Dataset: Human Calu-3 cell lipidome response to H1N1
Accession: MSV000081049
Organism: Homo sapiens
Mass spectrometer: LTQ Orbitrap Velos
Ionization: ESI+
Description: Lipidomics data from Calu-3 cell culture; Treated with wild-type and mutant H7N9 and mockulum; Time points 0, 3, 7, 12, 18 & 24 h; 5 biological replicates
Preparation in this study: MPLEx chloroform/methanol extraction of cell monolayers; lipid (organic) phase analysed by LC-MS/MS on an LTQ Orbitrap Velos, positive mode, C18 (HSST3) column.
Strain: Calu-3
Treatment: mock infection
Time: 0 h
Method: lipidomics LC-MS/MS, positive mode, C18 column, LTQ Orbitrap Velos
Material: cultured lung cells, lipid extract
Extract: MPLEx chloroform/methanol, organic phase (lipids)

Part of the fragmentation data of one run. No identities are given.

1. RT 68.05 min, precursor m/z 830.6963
<peaks>
184.0318 855;
574.3309 754;
577.3754 930;
578.6173 508;
595.4754 297;
642.6638 408;
754.1475 366;
803.1541 281;
812.4923 1000;
813.5334 888
</peaks>

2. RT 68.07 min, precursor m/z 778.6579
<peaks>
551.7811 110;
632.9951 83;
650.5422 81;
654.7197 1000;
732.3132 99;
734.4601 85;
735.5139 86;
754.0583 132;
760.8003 146;
764.1664 95
</peaks>

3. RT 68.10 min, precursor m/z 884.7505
<peaks>
184.0214 1000;
701.7880 83;
743.8352 243;
797.1355 94;
799.8281 138;
824.9065 255;
825.7743 275;
865.9700 193;
866.9161 540;
867.9243 231
</peaks>

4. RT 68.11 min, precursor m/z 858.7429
<peaks>
184.0219 1000;
575.0266 166;
576.3632 74;
673.6713 117;
717.6692 332;
772.6010 72;
799.6864 69;
822.5869 88;
840.3613 226;
841.0726 288
</peaks>

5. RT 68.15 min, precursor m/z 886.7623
<peaks>
183.9828 1000;
504.5480 73;
703.6155 81;
774.9161 91;
799.5864 99;
826.5840 151;
827.6842 189;
843.6334 73;
868.5638 653;
869.4177 75
</peaks>

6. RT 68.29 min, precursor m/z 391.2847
<peaks>
113.0740 294;
148.9472 855;
166.9480 183;
261.0632 252;
279.0872 1000;
279.7124 23;
373.1473 31;
374.1086 25
</peaks>

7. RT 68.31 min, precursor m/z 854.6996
<peaks>
184.0159 1000;
504.5469 23;
588.3632 25;
794.6749 29;
795.7860 186;
836.7617 64;
837.6460 40
</peaks>

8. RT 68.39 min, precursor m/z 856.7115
<peaks>
183.9986 1000;
185.0571 132;
574.6027 68;
588.6254 104;
769.5328 87;
796.5332 72;
797.6393 122;
798.8413 84;
838.0087 153;
838.7629 337
</peaks>

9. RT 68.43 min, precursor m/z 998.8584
<peaks>
537.6537 710;
555.6114 269;
836.7506 166;
913.7561 227;
938.4380 248;
939.1031 248;
963.8588 158;
980.0597 823;
981.0841 1000;
981.9160 255
</peaks>

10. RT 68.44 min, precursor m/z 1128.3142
<peaks>
280.9989 266;
282.0703 233;
341.0538 315;
355.0439 945;
356.0993 261;
429.0830 1000;
430.1120 444;
503.0697 336;
504.2056 306;
1112.3765 232
</peaks>

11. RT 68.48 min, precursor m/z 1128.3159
<peaks>
280.9940 302;
324.9688 87;
341.0216 336;
355.0182 1000;
429.0444 863;
503.0797 438;
1070.0447 80;
1072.9366 78;
1110.0259 220;
1111.2916 238
</peaks>

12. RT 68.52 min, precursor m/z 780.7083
<peaks>
371.0380 32;
597.6444 33;
617.5524 31;
634.8633 109;
656.8658 93;
702.6440 24;
721.7057 144;
762.8040 42;
764.0028 26;
780.7137 1000
</peaks>
